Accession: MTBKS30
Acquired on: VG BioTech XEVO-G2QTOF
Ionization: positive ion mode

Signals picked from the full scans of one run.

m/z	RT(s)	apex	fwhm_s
448.094	249	1.9e2	14
353.191	249	1.7e2	12
450.070	249	1.5e2	8
221.157	251	2.6e2	11
821.290	251	1.6e2	18
662.261	251	1.5e2	6
613.201	252	4.1e2	4
507.183	252	3.8e2	4
158.962	252	3.7e2	7
646.244	252	1.4e2	8
577.276	252	1.3e2	15
175.148	253	4.7e2	15
233.116	253	3.8e2	10
649.222	253	2.4e2	14
191.106	253	2.1e2	7
189.123	253	1.2e2	11
208.142	253	1.2e2	14
163.109	254	1.8e2	12
496.294	254	1.5e2	11
413.178	254	1.5e2	13
949.356	254	1.4e2	8
197.115	254	1.1e2	24
625.164	255	2.7e2	11
545.207	255	2.0e2	6
189.130	255	1.6e2	9
836.280	255	1.5e2	10
621.270	255	1.4e2	9
583.214	255	1.3e2	8
292.096	256	4.4e2	6
705.226	256	3.2e2	9
233.152	256	2.1e2	6
181.121	256	1.8e2	11
215.107	256	1.8e2	11
109.101	256	1.5e2	10
225.150	257	4.1e2	12
579.203	257	3.5e2	11
618.231	257	2.6e2	6
545.260	257	2.2e2	8
547.219	257	1.5e2	7
182.983	257	1.4e2	22
723.285	259	3.4e2	12
841.358	259	2.5e2	7
529.200	259	2.1e2	13
695.302	259	2.0e2	9
711.288	259	1.4e2	9
775.306	259	1.3e2	12
147.930	260	2.1e2	8
708.246	261	2.7e2	6
355.104	261	2.5e2	6
417.148	261	2.2e2	6
729.214	261	2.0e2	4
251.169	261	1.9e2	10
668.242	261	1.5e2	14
566.165	262	3.3e2	4
583.202	262	1.9e2	8
135.079	262	1.9e2	10
207.061	262	1.8e2	7
775.284	263	4.0e2	7
563.188	263	3.8e2	7
648.280	263	1.4e2	6
188.955	263	1.3e2	14
375.237	264	4.2e2	5
775.274	264	3.9e2	12
233.112	264	1.8e2	8
777.255	264	1.6e2	7
662.236	266	3.6e2	8
469.157	266	3.2e2	9
141.091	266	2.1e2	16
130.967	266	1.9e2	40
639.199	267	2.2e2	4
153.125	267	1.3e2	5
583.226	268	3.7e2	3
662.248	268	2.5e2	8
605.243	268	2.1e2	16
586.248	268	1.3e2	6
565.212	269	3.3e2	4
689.236	269	2.2e2	8
483.186	269	1.3e2	11
528.196	269	1.2e2	15
273.072	270	4.7e2	5
637.264	270	3.6e2	9
677.241	270	3.2e2	8
680.264	270	1.5e2	16
643.167	271	3.1e2	13
393.186	271	2.4e2	5
777.308	271	2.0e2	12
225.594	271	1.3e2	9
1019.395	274	2.3e2	8
546.195	274	1.4e2	9
509.178	275	4.4e2	9
777.273	275	2.1e2	9
211.169	275	2.0e2	8
677.270	275	1.8e2	8
287.057	276	2.2e2	7
130.049	276	1.3e2	16
707.240	276	3.7e2	4
679.268	276	1.4e2	11
191.107	276	1.2e2	13
611.147	277	2.3e2	4
745.236	277	1.3e2	8
563.193	277	2.6e2	9
119.085	278	4.4e2	5
665.386	278	3.2e2	6
233.114	278	3.1e2	4
215.105	278	2.7e2	4
417.151	278	2.5e2	9
205.118	278	1.7e2	4
560.285	278	1.3e2	4
163.114	278	1.2e2	10
481.220	279	2.5e2	5
401.173	279	2.3e2	7
495.201	279	1.8e2	3
207.066	279	1.8e2	20
127.039	279	1.3e2	4
647.281	279	1.3e2	7
777.245	279	4.1e2	11
395.170	279	1.2e2	9
630.276	282	3.9e2	7
539.333	282	3.3e2	8
642.228	282	2.0e2	13
606.293	282	1.9e2	11
401.163	282	1.9e2	14
251.166	282	1.7e2	7
645.275	282	1.3e2	8
377.287	283	2.2e2	7
665.260	283	1.4e2	10
664.200	284	4.5e2	9
163.039	284	4.0e2	23
647.272	284	3.2e2	3
566.221	284	1.9e2	4
583.220	284	1.2e2	7
499.234	285	3.3e2	9
539.346	285	3.2e2	9
502.268	285	2.4e2	4
195.136	285	1.7e2	4
177.056	285	1.4e2	8
665.285	285	1.4e2	5
421.187	285	3.7e2	4
739.349	285	3.4e2	2
606.282	285	3.4e2	4
620.225	285	3.1e2	9
738.351	285	2.5e2	4
705.207	285	2.2e2	6
576.267	286	1.7e2	5
502.258	286	1.5e2	5
635.236	287	2.9e2	8
164.038	287	1.6e2	27
1002.303	287	1.4e2	7
762.264	290	3.6e2	6
186.958	290	1.8e2	17
210.155	291	1.7e2	10
149.930	291	1.6e2	7
339.104	291	1.3e2	6
509.165	292	2.5e2	9
553.242	292	1.7e2	11
636.332	292	1.6e2	4
1340.444	292	1.6e2	7
609.176	293	4.2e2	6
377.286	293	3.7e2	9
553.252	293	2.9e2	9
521.337	293	1.8e2	7
592.291	293	1.5e2	9
821.309	293	1.4e2	12
207.065	294	4.5e2	8
305.248	294	4.2e2	8
779.268	294	3.1e2	8
484.202	294	2.7e2	6
149.131	294	2.1e2	4
591.149	294	1.5e2	9
602.281	294	1.3e2	6
501.201	295	3.7e2	6
502.273	295	3.1e2	9
337.235	295	1.9e2	5
127.038	295	1.6e2	12
629.186	295	1.3e2	9
339.254	296	4.5e2	6
327.292	296	2.2e2	4
611.170	296	2.2e2	7
581.201	296	1.3e2	9
481.221	299	4.4e2	3
525.359	299	2.5e2	8
623.257	299	2.3e2	2
112.018	299	2.0e2	7
661.247	299	1.8e2	6
135.116	299	1.8e2	10
628.177	299	4.2e2	3
111.019	299	4.2e2	28
177.053	299	4.2e2	9
417.162	299	2.6e2	4
207.136	299	2.4e2	4
130.963	299	2.2e2	7
641.256	299	1.8e2	11
662.267	299	1.6e2	14
233.154	299	1.4e2	7
147.932	299	1.2e2	13
628.252	300	1.3e2	4
610.171	300	2.3e2	10
181.122	300	2.0e2	12
646.281	300	2.0e2	6
163.039	301	4.1e2	28
